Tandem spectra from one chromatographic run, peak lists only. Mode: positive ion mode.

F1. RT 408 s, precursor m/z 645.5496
133.9828 : 9; 147.1246 : 7; 205.0942 : 8; 273.2325 : 8; 285.1339 : 10; 311.1598 : 8; 333.2049 : 8; 334.2717 : 100; 335.2730 : 16; 336.2682 : 8; 397.1759 : 7; 458.2498 : 9; 561.3358 : 7; 643.3397 : 12

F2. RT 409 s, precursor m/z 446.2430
122.1059 : 3; 166.0953 : 3; 207.1012 : 4; 214.0254 : 3; 227.1067 : 3; 248.1266 : 4; 287.1627 : 3; 295.1686 : 3; 326.2062 : 3; 346.7101 : 3; 401.1683 : 3; 443.3040 : 4; 444.2767 : 3; 446.2410 : 100

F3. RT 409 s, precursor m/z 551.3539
163.0722 : 6; 174.0293 : 6; 184.1063 : 5; 206.8681 : 7; 288.1802 : 7; 302.6700 : 6; 481.2226 : 5; 491.2199 : 6; 520.2042 : 17; 523.9584 : 7; 527.0107 : 7; 538.5184 : 5; 549.2478 : 32; 551.3540 : 100

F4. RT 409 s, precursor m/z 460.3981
156.0717 : 15; 218.0771 : 11; 219.1016 : 11; 266.1237 : 10; 315.1882 : 20; 316.6683 : 11; 317.2352 : 10; 333.1772 : 10; 337.1628 : 33; 338.1620 : 10; 414.2975 : 11; 419.1903 : 13; 441.3283 : 10; 460.3983 : 100

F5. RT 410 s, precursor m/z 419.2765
167.8956 : 1; 171.0626 : 2; 207.0926 : 1; 246.1178 : 1; 277.1315 : 1; 279.1331 : 1; 291.1196 : 1; 293.1376 : 2; 333.1727 : 2; 351.1879 : 1; 371.1903 : 1; 385.2295 : 2; 389.2234 : 1; 419.2764 : 100

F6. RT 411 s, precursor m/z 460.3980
111.0441 : 13; 140.0678 : 14; 156.0786 : 12; 187.0834 : 15; 215.0894 : 17; 236.1450 : 20; 315.1753 : 17; 337.1535 : 22; 353.1958 : 14; 368.1519 : 12; 377.1905 : 28; 393.2467 : 14; 455.2763 : 15; 460.3992 : 100

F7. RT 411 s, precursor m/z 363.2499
153.1282 : 11; 163.1077 : 10; 184.1630 : 11; 193.0829 : 21; 236.9010 : 10; 261.1470 : 10; 295.1591 : 10; 304.2635 : 10; 339.2167 : 10; 341.2395 : 10; 344.2959 : 13; 357.1831 : 10; 361.2270 : 12; 363.2480 : 100

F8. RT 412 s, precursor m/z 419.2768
138.0634 : 1; 168.0530 : 1; 168.1020 : 1; 207.1028 : 1; 217.1199 : 1; 219.0952 : 2; 221.0824 : 1; 293.1049 : 1; 323.2007 : 1; 350.8820 : 1; 385.2366 : 1; 389.2214 : 1; 416.3173 : 1; 419.2762 : 100

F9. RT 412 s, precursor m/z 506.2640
155.0726 : 4; 203.0669 : 3; 210.1847 : 3; 223.0666 : 3; 235.1398 : 3; 238.1003 : 3; 280.0549 : 3; 341.2248 : 3; 370.1749 : 3; 381.1894 : 4; 420.2229 : 3; 439.1608 : 3; 486.3925 : 3; 506.2651 : 100

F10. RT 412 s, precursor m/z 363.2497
178.0881 : 8; 185.1285 : 10; 193.0863 : 13; 203.1236 : 8; 213.1266 : 9; 250.2189 : 10; 261.1245 : 8; 304.2718 : 12; 306.2713 : 10; 315.2142 : 8; 344.2913 : 18; 353.2033 : 9; 361.2344 : 9; 363.2505 : 100

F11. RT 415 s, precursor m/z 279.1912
119.0810 : 6; 137.1297 : 5; 149.0258 : 10; 151.1447 : 5; 167.0381 : 6; 180.0404 : 5; 189.0213 : 5; 198.9521 : 6; 233.1933 : 5; 233.2272 : 5; 261.2147 : 7; 263.2581 : 7; 277.2094 : 10; 279.1926 : 100

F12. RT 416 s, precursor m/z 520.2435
105.0656 : 4; 241.1042 : 4; 261.1547 : 4; 387.0904 : 4; 404.4157 : 4; 426.0222 : 5; 434.1949 : 4; 454.1730 : 5; 460.2288 : 5; 494.2418 : 4; 498.4860 : 8; 498.9942 : 4; 517.3690 : 4; 520.2426 : 100

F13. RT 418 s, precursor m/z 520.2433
144.0770 : 6; 155.0231 : 6; 169.0349 : 6; 303.1896 : 6; 313.0977 : 6; 356.1120 : 6; 369.0768 : 7; 378.3260 : 7; 498.5000 : 12; 499.4901 : 7; 505.0657 : 6; 517.3702 : 7; 518.3716 : 5; 520.2437 : 100

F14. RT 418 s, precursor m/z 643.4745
191.1039 : 8; 193.1011 : 9; 223.0547 : 9; 319.1595 : 11; 334.2643 : 11; 340.1889 : 8; 357.2886 : 9; 423.0982 : 10; 439.7617 : 11; 479.3687 : 12; 481.4161 : 9; 514.3581 : 9; 524.8426 : 9; 643.4745 : 100

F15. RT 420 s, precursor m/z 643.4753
242.0353 : 7; 253.1650 : 7; 297.1621 : 7; 321.2537 : 6; 340.3028 : 6; 343.2229 : 15; 344.2307 : 15; 476.2060 : 6; 535.7415 : 7; 640.2490 : 6; 640.4005 : 12; 641.2781 : 11; 641.4093 : 9; 643.4750 : 100

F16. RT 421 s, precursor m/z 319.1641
105.0004 : 6; 145.0966 : 7; 146.1028 : 6; 149.1328 : 7; 161.1337 : 6; 163.1104 : 13; 208.1383 : 7; 217.1993 : 8; 275.1982 : 7; 289.2490 : 6; 297.1382 : 8; 301.2142 : 7; 317.2058 : 10; 319.1620 : 100

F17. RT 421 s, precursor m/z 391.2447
261.1505 : 11; 262.1066 : 10; 264.1646 : 19; 265.1395 : 57; 266.1496 : 18; 277.1483 : 12; 293.1702 : 16; 305.1716 : 71; 306.1699 : 15; 313.1497 : 15; 322.7216 : 12; 345.2055 : 19; 373.2277 : 17; 391.2460 : 100

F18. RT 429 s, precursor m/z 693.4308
217.0879 : 10; 218.9216 : 11; 220.9523 : 10; 231.1399 : 13; 232.1434 : 21; 272.1743 : 11; 275.1573 : 10; 313.1761 : 32; 341.2112 : 21; 342.2169 : 11; 357.1981 : 20; 359.2191 : 100; 360.2235 : 23; 482.2100 : 10

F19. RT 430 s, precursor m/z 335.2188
135.0771 : 11; 149.0963 : 15; 234.1580 : 93; 235.1320 : 43; 235.1605 : 15; 247.1651 : 12; 275.1598 : 65; 276.1661 : 13; 286.1094 : 11; 319.2313 : 13; 327.1877 : 11; 333.1977 : 14; 333.2390 : 15; 335.2177 : 100

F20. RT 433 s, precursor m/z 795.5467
186.1291 : 10; 227.1487 : 13; 289.1675 : 9; 300.0062 : 9; 382.2711 : 31; 383.2747 : 18; 433.2249 : 10; 437.1777 : 9; 440.3336 : 10; 446.2505 : 10; 466.8535 : 9; 583.2703 : 9; 596.4034 : 10; 795.5420 : 100

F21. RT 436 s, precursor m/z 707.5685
348.2873 : 29; 349.2892 : 8; 382.2718 : 100; 383.2740 : 25; 384.2773 : 3

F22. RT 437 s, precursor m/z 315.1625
124.9922 : 8; 158.1061 : 9; 160.1221 : 10; 169.0970 : 9; 185.1340 : 8; 188.0129 : 8; 239.0719 : 10; 253.1429 : 9; 259.2113 : 8; 265.1571 : 9; 281.2487 : 9; 301.1519 : 8; 312.1229 : 8; 315.1614 : 100

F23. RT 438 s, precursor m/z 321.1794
137.0567 : 12; 145.1055 : 9; 152.9879 : 8; 171.1166 : 10; 175.1496 : 8; 237.1606 : 9; 273.1897 : 10; 277.1780 : 14; 278.2242 : 11; 294.2818 : 12; 315.1628 : 11; 316.1585 : 10; 319.2259 : 12; 321.1797 : 100

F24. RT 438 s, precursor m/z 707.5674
348.2873 : 39; 349.2902 : 11; 377.2272 : 5; 378.2279 : 3; 382.2715 : 100; 383.2728 : 37; 384.2764 : 4

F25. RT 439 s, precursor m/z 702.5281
228.0677 : 3; 316.1728 : 6; 348.2129 : 4; 348.2866 : 100; 349.2904 : 31; 364.2697 : 3; 377.2291 : 49; 378.2339 : 9; 382.2704 : 61; 463.8227 : 3; 499.2902 : 3; 636.7457 : 4; 637.0722 : 4; 655.7848 : 3

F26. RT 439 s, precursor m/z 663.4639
313.2070 : 3; 315.1592 : 4; 321.1808 : 4; 335.2295 : 3; 336.2142 : 3; 341.2082 : 6; 348.2860 : 32; 349.2888 : 12; 385.2133 : 3; 398.7166 : 3; 497.2155 : 3; 562.2560 : 3; 661.4215 : 4; 663.4649 : 100

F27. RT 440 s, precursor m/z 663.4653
158.8655 : 3; 243.1050 : 2; 258.1519 : 2; 335.2657 : 2; 341.2083 : 9; 348.2851 : 36; 349.2896 : 3; 385.1783 : 2; 471.8126 : 2; 507.5876 : 2; 559.2399 : 2; 661.4623 : 3; 661.5008 : 2; 663.4650 : 100

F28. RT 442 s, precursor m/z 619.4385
134.9406 : 3; 139.1179 : 3; 229.1660 : 3; 234.0791 : 3; 278.2395 : 3; 342.2332 : 3; 347.2293 : 3; 349.2875 : 3; 368.6985 : 4; 518.3292 : 3; 573.1296 : 3; 578.8376 : 3; 585.8596 : 3; 619.4380 : 100

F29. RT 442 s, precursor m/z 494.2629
96.0487 : 4; 149.0609 : 6; 181.0854 : 3; 188.0638 : 3; 213.0424 : 3; 219.1337 : 3; 273.0122 : 3; 278.2081 : 11; 356.9175 : 3; 426.2698 : 5; 429.1832 : 5; 451.1434 : 4; 460.1223 : 3; 494.2642 : 100

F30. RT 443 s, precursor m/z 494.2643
103.0556 : 1; 149.0581 : 1; 166.0868 : 1; 167.0664 : 1; 278.2081 : 2; 342.7304 : 1; 426.2643 : 1; 427.2636 : 1; 428.2810 : 1; 429.1607 : 1; 441.2741 : 1; 451.1454 : 2; 492.2726 : 1; 494.2649 : 100

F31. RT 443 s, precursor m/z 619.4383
123.1175 : 4; 191.1040 : 4; 282.2778 : 4; 283.1479 : 4; 291.1714 : 4; 296.0721 : 3; 322.2784 : 4; 379.1967 : 4; 433.0388 : 4; 492.2219 : 3; 524.8018 : 3; 601.5182 : 5; 617.3994 : 7; 619.4373 : 100

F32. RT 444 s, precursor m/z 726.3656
348.2853 : 20; 436.2712 : 12; 546.2552 : 36; 547.2678 : 55; 548.2720 : 16; 549.2825 : 14; 563.2369 : 12; 573.2439 : 21; 573.2850 : 10; 579.2939 : 48; 580.2916 : 23; 605.2747 : 35; 606.2890 : 21; 726.3653 : 100

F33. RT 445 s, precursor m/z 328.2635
119.0854 : 8; 147.1174 : 7; 156.1369 : 7; 169.1049 : 7; 182.1537 : 8; 184.1653 : 7; 189.1665 : 8; 240.0640 : 6; 285.2828 : 7; 294.2793 : 100; 295.2831 : 20; 295.3398 : 7; 326.3034 : 19; 328.2665 : 11

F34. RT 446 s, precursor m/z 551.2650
297.1780 : 9; 371.2267 : 6; 421.2434 : 7; 425.3120 : 6; 435.2182 : 6; 436.2214 : 6; 461.2376 : 6; 462.2411 : 6; 463.2120 : 8; 464.2131 : 7; 505.2575 : 6; 523.2671 : 11; 533.2518 : 15; 551.2646 : 100

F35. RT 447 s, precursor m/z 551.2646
297.1797 : 2; 371.2359 : 4; 436.2208 : 2; 449.2162 : 3; 462.2303 : 2; 479.2840 : 3; 522.2293 : 2; 523.2712 : 4; 524.2675 : 4; 527.5115 : 2; 528.0071 : 3; 533.2543 : 8; 537.0039 : 3; 551.2633 : 100

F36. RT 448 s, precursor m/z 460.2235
155.0274 : 22; 156.0291 : 8; 157.0225 : 23; 187.1159 : 9; 202.8714 : 8; 215.0429 : 8; 243.0831 : 7; 279.1967 : 8; 301.2142 : 9; 332.2226 : 8; 397.1761 : 10; 414.2091 : 11; 444.2895 : 9; 460.2192 : 100

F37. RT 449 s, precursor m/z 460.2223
155.0251 : 12; 157.0208 : 3; 186.0886 : 2; 187.9912 : 2; 279.1920 : 6; 333.2096 : 2; 374.2056 : 2; 384.7370 : 2; 406.4840 : 2; 414.2159 : 7; 415.2180 : 3; 416.2228 : 3; 458.2942 : 2; 460.2226 : 100

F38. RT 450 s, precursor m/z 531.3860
154.1224 : 8; 165.0889 : 9; 263.1290 : 8; 285.0702 : 8; 309.1764 : 8; 329.1751 : 8; 333.1738 : 8; 348.2908 : 8; 355.1851 : 9; 355.2226 : 8; 463.9941 : 8; 519.5171 : 8; 529.3370 : 84; 531.3856 : 100

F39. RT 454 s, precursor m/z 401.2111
119.0810 : 5; 147.0836 : 5; 182.0731 : 5; 292.1707 : 5; 299.1968 : 5; 301.1796 : 5; 309.1658 : 8; 312.2918 : 5; 321.1824 : 8; 336.1265 : 5; 347.1217 : 5; 355.1648 : 6; 399.2185 : 7; 399.3080 : 100

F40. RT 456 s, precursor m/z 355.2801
117.0718 : 5; 137.0248 : 5; 165.1246 : 5; 203.0896 : 5; 205.0800 : 5; 212.2065 : 5; 220.1512 : 5; 220.9409 : 6; 272.1676 : 6; 287.6972 : 6; 309.7014 : 5; 313.2984 : 5; 353.2087 : 10; 355.2808 : 100

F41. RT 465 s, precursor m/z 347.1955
118.0775 : 6; 133.0996 : 6; 171.1192 : 8; 172.1257 : 6; 183.1127 : 8; 188.1549 : 6; 209.1329 : 7; 237.1677 : 8; 281.1895 : 9; 299.1954 : 13; 303.1658 : 6; 327.2333 : 15; 345.2394 : 24; 347.1933 : 100

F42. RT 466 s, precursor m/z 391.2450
147.0546 : 7; 178.0829 : 5; 262.1761 : 12; 264.7230 : 6; 292.2591 : 5; 293.2065 : 7; 322.1890 : 7; 324.2644 : 5; 339.1763 : 6; 347.0920 : 5; 350.7801 : 6; 374.2925 : 7; 389.2825 : 6; 391.2446 : 100

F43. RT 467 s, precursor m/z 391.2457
115.0499 : 6; 148.1185 : 6; 149.0307 : 6; 163.1307 : 6; 250.1750 : 9; 262.1769 : 14; 263.1822 : 10; 272.0954 : 7; 321.1721 : 15; 323.1953 : 20; 326.1559 : 6; 389.2293 : 8; 389.3140 : 6; 391.2443 : 100

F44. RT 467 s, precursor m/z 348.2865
133.0974 : 8; 137.0970 : 8; 143.0732 : 13; 158.1037 : 8; 203.1521 : 8; 238.1711 : 8; 275.8212 : 9; 276.2676 : 12; 305.2625 : 10; 315.6739 : 8; 321.1467 : 8; 346.2410 : 17; 346.3879 : 8; 348.2863 : 100

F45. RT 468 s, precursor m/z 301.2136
109.0981 : 5; 121.1007 : 4; 135.1141 : 12; 145.1013 : 5; 161.1008 : 5; 162.0572 : 4; 203.1742 : 4; 233.1444 : 7; 237.2218 : 9; 238.2234 : 4; 257.1938 : 6; 283.2608 : 8; 285.2214 : 6; 301.2129 : 100

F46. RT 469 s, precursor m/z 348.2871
144.0920 : 8; 162.1433 : 7; 183.1166 : 8; 190.0956 : 8; 194.1065 : 8; 195.0337 : 8; 204.1661 : 9; 255.1323 : 7; 284.2340 : 8; 296.1681 : 7; 305.2625 : 14; 336.1703 : 8; 346.2428 : 18; 348.2879 : 100

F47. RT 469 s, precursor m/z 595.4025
257.1913 : 4; 301.2007 : 7; 308.7251 : 4; 316.2355 : 6; 317.1788 : 100; 318.1799 : 28; 323.1936 : 6; 333.1374 : 4; 335.1889 : 49; 336.1888 : 5; 339.1840 : 4; 430.8217 : 4; 507.2434 : 5; 535.2314 : 17

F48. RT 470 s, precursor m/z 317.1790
110.9704 : 7; 123.1373 : 6; 135.1193 : 12; 151.0444 : 7; 159.0937 : 7; 169.1048 : 6; 171.1157 : 7; 181.0486 : 9; 213.0831 : 7; 266.1855 : 7; 279.2314 : 19; 308.2426 : 7; 315.1677 : 6; 317.1772 : 100

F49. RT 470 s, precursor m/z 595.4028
237.7474 : 6; 293.2018 : 7; 301.1984 : 8; 301.8500 : 7; 316.2359 : 11; 317.1786 : 100; 318.1828 : 39; 335.1888 : 84; 336.1943 : 16; 337.1907 : 13; 358.2094 : 8; 456.2368 : 7; 535.2186 : 10; 567.2602 : 9

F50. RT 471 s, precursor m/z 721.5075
194.0927 : 6; 271.2524 : 7; 358.2413 : 8; 361.2351 : 8; 382.2759 : 7; 385.1743 : 8; 385.2339 : 14; 386.2884 : 7; 412.3030 : 6; 497.2422 : 6; 513.3776 : 6; 515.3430 : 6; 580.7452 : 6; 721.5084 : 100

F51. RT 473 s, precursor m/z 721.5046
137.0551 : 9; 188.1085 : 8; 258.1102 : 9; 285.1732 : 13; 303.1805 : 17; 361.2307 : 14; 362.2795 : 9; 385.2350 : 18; 417.1912 : 8; 495.3649 : 14; 496.3721 : 11; 584.4104 : 8; 711.9536 : 8; 721.5049 : 100

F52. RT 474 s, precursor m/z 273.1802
161.1361 : 6; 165.1629 : 6; 189.1627 : 7; 207.1757 : 8; 208.1747 : 5; 211.2123 : 7; 212.2109 : 11; 229.2156 : 25; 230.2213 : 41; 248.2278 : 7; 271.1573 : 6; 271.2799 : 6; 271.3177 : 9; 273.1798 : 100

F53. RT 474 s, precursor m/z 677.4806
159.0937 : 6; 226.9537 : 4; 285.1708 : 4; 289.1438 : 5; 319.2305 : 6; 331.1458 : 5; 389.1960 : 4; 441.4787 : 5; 537.2703 : 5; 562.3736 : 4; 635.3669 : 6; 659.3467 : 4; 675.4269 : 4; 677.4797 : 100

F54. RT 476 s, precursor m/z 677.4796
193.0900 : 8; 247.1338 : 7; 273.1568 : 6; 273.1831 : 6; 337.2528 : 6; 343.2500 : 7; 347.2504 : 7; 465.2638 : 6; 539.1097 : 7; 544.2747 : 7; 669.3399 : 6; 674.3956 : 7; 674.5455 : 6; 677.4789 : 100

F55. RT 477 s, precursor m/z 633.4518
197.2021 : 6; 203.1123 : 5; 221.9415 : 5; 307.2161 : 5; 347.1031 : 5; 384.2059 : 5; 408.1306 : 5; 438.0605 : 5; 453.2318 : 5; 511.2483 : 5; 543.2443 : 5; 545.3431 : 5; 631.2228 : 5; 633.4509 : 100

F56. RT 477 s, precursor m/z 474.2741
131.0070 : 7; 147.1295 : 7; 162.0521 : 10; 163.1434 : 7; 200.9483 : 8; 218.0773 : 6; 235.1003 : 7; 265.1410 : 6; 285.2013 : 7; 314.1270 : 6; 398.2359 : 8; 418.8271 : 6; 471.3326 : 7; 474.2749 : 100

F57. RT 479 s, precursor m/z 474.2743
157.0967 : 6; 193.0569 : 6; 204.1434 : 8; 218.1183 : 8; 269.1030 : 10; 279.2162 : 7; 323.1973 : 7; 337.2792 : 7; 338.1035 : 7; 361.8856 : 6; 401.3517 : 7; 459.4138 : 6; 471.1294 : 8; 474.2740 : 100

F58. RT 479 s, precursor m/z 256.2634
116.1048 : 4; 121.1051 : 5; 130.1245 : 4; 135.1187 : 4; 147.0739 : 4; 154.0705 : 5; 162.9858 : 5; 183.0654 : 5; 211.8559 : 5; 213.9236 : 5; 224.1351 : 5; 250.9437 : 4; 252.1496 : 5; 256.2632 : 100

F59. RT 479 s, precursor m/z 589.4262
149.1255 : 6; 166.9583 : 5; 271.2031 : 6; 273.1503 : 5; 336.2725 : 5; 337.2440 : 5; 344.6786 : 6; 373.2526 : 6; 447.7740 : 7; 531.2319 : 6; 555.3163 : 5; 586.2353 : 7; 587.2354 : 6; 589.4252 : 100

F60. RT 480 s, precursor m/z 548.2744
227.0497 : 5; 293.2005 : 12; 314.2186 : 6; 333.2354 : 6; 450.8537 : 7; 463.2158 : 7; 475.7632 : 6; 494.2622 : 6; 515.8895 : 5; 517.3100 : 7; 523.2711 : 7; 537.5120 : 5; 545.3572 : 13; 548.2739 : 100

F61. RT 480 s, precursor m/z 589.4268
107.0867 : 3; 131.0935 : 3; 133.1008 : 3; 157.0992 : 3; 220.9345 : 3; 277.1814 : 4; 310.3182 : 3; 389.1411 : 3; 390.7958 : 3; 442.1984 : 3; 521.1398 : 3; 525.1848 : 3; 587.7686 : 4; 589.4263 : 100

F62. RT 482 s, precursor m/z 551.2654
324.2000 : 2; 435.2036 : 2; 461.2268 : 3; 463.2094 : 3; 477.2570 : 4; 481.0032 : 2; 523.2739 : 5; 533.2509 : 6; 535.2567 : 2; 548.2733 : 36; 548.3634 : 4; 549.2789 : 12; 549.3491 : 3; 551.2653 : 100

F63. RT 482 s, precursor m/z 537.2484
236.1452 : 6; 409.2358 : 7; 435.2067 : 9; 436.2253 : 9; 437.2256 : 14; 449.1929 : 13; 450.2026 : 9; 469.2456 : 8; 498.7256 : 7; 508.2060 : 9; 509.2534 : 26; 510.2563 : 18; 535.2339 : 14; 537.2490 : 100

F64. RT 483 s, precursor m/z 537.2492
327.1964 : 4; 394.2186 : 2; 409.2369 : 2; 435.1808 : 3; 437.2280 : 4; 449.2010 : 3; 481.2639 : 2; 498.4906 : 3; 508.2087 : 2; 509.2484 : 10; 510.0027 : 3; 510.2607 : 5; 533.3429 : 2; 537.2490 : 100

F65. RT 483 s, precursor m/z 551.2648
422.2473 : 5; 451.2443 : 4; 461.2256 : 6; 463.2059 : 4; 523.2697 : 4; 524.2770 : 6; 527.0049 : 7; 533.2535 : 14; 533.3696 : 4; 534.2545 : 6; 535.2604 : 4; 548.2698 : 12; 549.2704 : 4; 551.2642 : 100

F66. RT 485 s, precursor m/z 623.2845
235.1279 : 7; 324.1534 : 6; 476.3235 : 6; 490.2394 : 6; 518.2664 : 11; 533.2484 : 6; 547.2541 : 7; 551.2589 : 7; 561.2478 : 84; 562.2485 : 32; 563.2590 : 10; 573.2458 : 11; 575.2967 : 6; 623.2853 : 100

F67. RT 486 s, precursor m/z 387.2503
181.0824 : 10; 204.1150 : 12; 217.1200 : 41; 218.1236 : 10; 258.1600 : 98; 259.1613 : 28; 275.1601 : 14; 287.1614 : 16; 299.1622 : 99; 300.1611 : 17; 301.1773 : 25; 369.2362 : 23; 385.2390 : 12; 387.2500 : 100

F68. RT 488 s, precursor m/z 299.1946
135.1164 : 9; 148.1258 : 9; 181.1585 : 9; 186.1564 : 8; 218.1243 : 8; 220.9280 : 10; 221.2246 : 9; 238.2204 : 14; 249.1310 : 11; 255.2323 : 9; 256.2750 : 9; 257.2534 : 8; 258.2734 : 10; 299.1943 : 100

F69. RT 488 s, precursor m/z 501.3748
187.0074 : 5; 234.1705 : 3; 251.1236 : 3; 256.0297 : 3; 266.1661 : 4; 286.7529 : 3; 304.1332 : 3; 321.1361 : 3; 362.9353 : 3; 363.1666 : 3; 438.3357 : 3; 443.0696 : 3; 470.1624 : 3; 501.3750 : 100

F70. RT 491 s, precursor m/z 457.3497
158.0611 : 3; 180.1152 : 4; 188.9830 : 4; 213.1760 : 4; 239.1396 : 4; 308.7180 : 4; 317.1644 : 4; 327.2351 : 4; 368.2743 : 4; 409.3579 : 3; 442.8683 : 3; 448.8781 : 4; 455.3261 : 6; 457.3480 : 100

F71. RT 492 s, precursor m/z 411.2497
167.0793 : 26; 195.1144 : 27; 205.0819 : 74; 206.1075 : 24; 245.1149 : 25; 253.1591 : 45; 281.1410 : 28; 304.2131 : 37; 309.2286 : 30; 325.2043 : 25; 369.1938 : 100; 370.1961 : 56; 387.2022 : 72; 411.2535 : 46

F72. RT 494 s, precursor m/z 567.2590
286.3091 : 7; 307.2255 : 10; 421.2010 : 10; 450.2408 : 9; 476.2178 : 11; 493.2445 : 8; 521.2479 : 10; 523.2682 : 24; 524.2717 : 23; 538.2560 : 12; 539.2623 : 13; 549.2462 : 17; 564.3800 : 12; 567.2611 : 100

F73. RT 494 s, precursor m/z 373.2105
117.0686 : 7; 173.1352 : 7; 207.1403 : 7; 220.1130 : 7; 271.1803 : 8; 285.2215 : 7; 294.2361 : 10; 307.2233 : 100; 308.2267 : 23; 357.1647 : 7; 370.2361 : 9; 370.3015 : 19; 371.2535 : 15; 373.2099 : 56

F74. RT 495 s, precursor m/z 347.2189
107.0082 : 5; 151.0787 : 4; 151.0970 : 6; 155.1033 : 4; 189.1251 : 4; 192.1104 : 7; 247.1279 : 12; 265.1927 : 5; 283.2074 : 6; 301.2192 : 15; 329.2464 : 6; 330.2458 : 5; 345.2388 : 100; 347.2184 : 50

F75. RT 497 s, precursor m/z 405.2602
159.0660 : 4; 167.1460 : 5; 195.1142 : 4; 235.9738 : 4; 296.1542 : 4; 307.2233 : 37; 308.2295 : 9; 309.2217 : 4; 373.7601 : 5; 385.0685 : 4; 387.7642 : 5; 402.2793 : 7; 403.2792 : 6; 405.2601 : 100

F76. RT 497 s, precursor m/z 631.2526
288.1497 : 10; 303.1133 : 11; 307.2218 : 99; 308.2256 : 23; 345.2397 : 73; 346.2413 : 25; 347.2169 : 100; 348.2205 : 23; 537.2271 : 12; 555.2457 : 10; 562.8457 : 10; 572.2416 : 13; 581.2154 : 16; 631.2510 : 91

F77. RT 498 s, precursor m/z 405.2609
143.0777 : 1; 188.9446 : 1; 226.9537 : 1; 237.0757 : 2; 281.1722 : 3; 306.9474 : 1; 307.2218 : 15; 308.2275 : 2; 344.8817 : 1; 361.7794 : 1; 386.8241 : 1; 387.2900 : 1; 403.2218 : 1; 405.2601 : 100

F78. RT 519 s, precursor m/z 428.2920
135.0539 : 3; 170.9266 : 3; 226.9502 : 10; 232.1858 : 4; 288.1700 : 3; 358.2335 : 4; 380.8737 : 3; 384.2137 : 3; 387.2228 : 3; 389.2550 : 3; 390.3026 : 3; 396.8269 : 3; 409.2169 : 5; 428.2922 : 100

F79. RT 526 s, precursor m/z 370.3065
133.1008 : 7; 157.1015 : 8; 197.0482 : 9; 202.1687 : 7; 242.0970 : 8; 285.2042 : 7; 289.1944 : 7; 290.2615 : 7; 301.1620 : 7; 344.2793 : 7; 350.2738 : 7; 368.2951 : 9; 368.4229 : 9; 370.3077 : 100

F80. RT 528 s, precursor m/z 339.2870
108.1003 : 8; 149.0937 : 10; 207.1428 : 8; 255.2941 : 8; 257.1100 : 7; 270.9210 : 8; 292.8920 : 8; 319.2765 : 7; 320.2517 : 8; 337.2802 : 9; 337.6569 : 6; 339.2854 : 100

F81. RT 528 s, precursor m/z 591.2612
307.2246 : 12; 447.2159 : 15; 459.2161 : 11; 460.2289 : 13; 461.2413 : 12; 473.2396 : 13; 487.2430 : 28; 505.2261 : 14; 531.2358 : 16; 532.2457 : 12; 533.2519 : 100; 534.2539 : 42; 589.4001 : 10; 591.2598 : 77

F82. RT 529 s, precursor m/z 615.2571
510.2009 : 8; 511.2025 : 6; 524.2284 : 6; 525.2166 : 11; 537.1981 : 5; 538.2420 : 5; 539.2405 : 100; 540.2408 : 38; 541.2501 : 7; 543.1978 : 5; 571.2039 : 7; 583.2238 : 11; 612.7481 : 6; 615.2577 : 32

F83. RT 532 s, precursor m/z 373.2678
155.0875 : 7; 171.1010 : 7; 173.1351 : 9; 235.1277 : 9; 236.1329 : 6; 261.1649 : 7; 279.3194 : 7; 307.0173 : 9; 307.2189 : 8; 308.7285 : 9; 333.9879 : 7; 351.0783 : 7; 370.3167 : 7; 373.2697 : 100

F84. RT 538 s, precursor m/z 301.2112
99.1177 : 7; 107.0827 : 7; 136.9200 : 7; 163.1510 : 7; 166.1800 : 8; 235.1400 : 7; 239.2382 : 14; 240.2460 : 7; 257.2422 : 36; 258.2500 : 48; 275.2546 : 10; 276.2593 : 13; 299.3065 : 7; 301.2105 : 100

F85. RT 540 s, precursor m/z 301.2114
97.0990 : 5; 103.0880 : 5; 107.0909 : 5; 123.1189 : 5; 127.1494 : 5; 161.1311 : 5; 203.1805 : 5; 239.2349 : 9; 240.2446 : 6; 257.2455 : 37; 258.2495 : 91; 259.2524 : 9; 276.2627 : 8; 301.2107 : 100

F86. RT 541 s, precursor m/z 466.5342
121.0985 : 7; 183.0412 : 7; 208.1296 : 7; 299.9719 : 7; 301.2107 : 8; 315.2224 : 8; 331.2167 : 9; 332.2843 : 7; 400.2879 : 11; 414.3180 : 7; 428.2065 : 7; 458.1307 : 8; 463.3033 : 8; 466.5332 : 100

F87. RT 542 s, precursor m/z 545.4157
106.0779 : 5; 117.0546 : 5; 176.9771 : 5; 185.1963 : 5; 238.1251 : 5; 316.2117 : 5; 329.1354 : 5; 476.1975 : 5; 485.3619 : 5; 520.2493 : 8; 522.2971 : 5; 534.2478 : 6; 543.2988 : 7; 545.4173 : 100

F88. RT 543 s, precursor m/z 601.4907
215.1129 : 4; 218.1566 : 4; 247.0901 : 5; 280.8784 : 4; 291.2903 : 6; 339.2426 : 4; 342.2663 : 4; 504.2031 : 4; 511.2485 : 4; 531.2379 : 4; 533.2569 : 7; 569.3621 : 5; 583.3764 : 5; 601.4920 : 100

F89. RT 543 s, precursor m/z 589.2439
123.1175 : 11; 226.9549 : 11; 307.2301 : 13; 457.7686 : 12; 460.2272 : 16; 461.2337 : 21; 483.2158 : 12; 484.1919 : 17; 505.2248 : 23; 519.2495 : 14; 533.2545 : 100; 550.2598 : 14; 564.2966 : 12; 589.2455 : 30

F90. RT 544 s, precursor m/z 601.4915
294.7995 : 4; 295.2303 : 4; 311.3007 : 4; 325.1072 : 5; 332.9594 : 4; 359.2288 : 4; 370.2670 : 4; 373.2778 : 4; 382.8613 : 5; 478.2409 : 4; 526.2755 : 4; 543.4719 : 5; 599.4442 : 4; 601.4901 : 100

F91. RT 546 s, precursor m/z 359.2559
122.0960 : 8; 192.0322 : 10; 220.9302 : 13; 226.9642 : 8; 291.1610 : 8; 295.2712 : 7; 305.1126 : 8; 319.2744 : 8; 325.7713 : 8; 341.2690 : 9; 341.3057 : 9; 342.3044 : 7; 356.2916 : 7; 359.2541 : 100

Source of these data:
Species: Cyanobacteria
Mass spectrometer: maXis
Preparation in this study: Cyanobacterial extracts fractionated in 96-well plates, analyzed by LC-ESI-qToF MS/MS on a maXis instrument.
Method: LC-ESI-qToF MS/MS, maXis
Data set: Cyanobacteria
Repository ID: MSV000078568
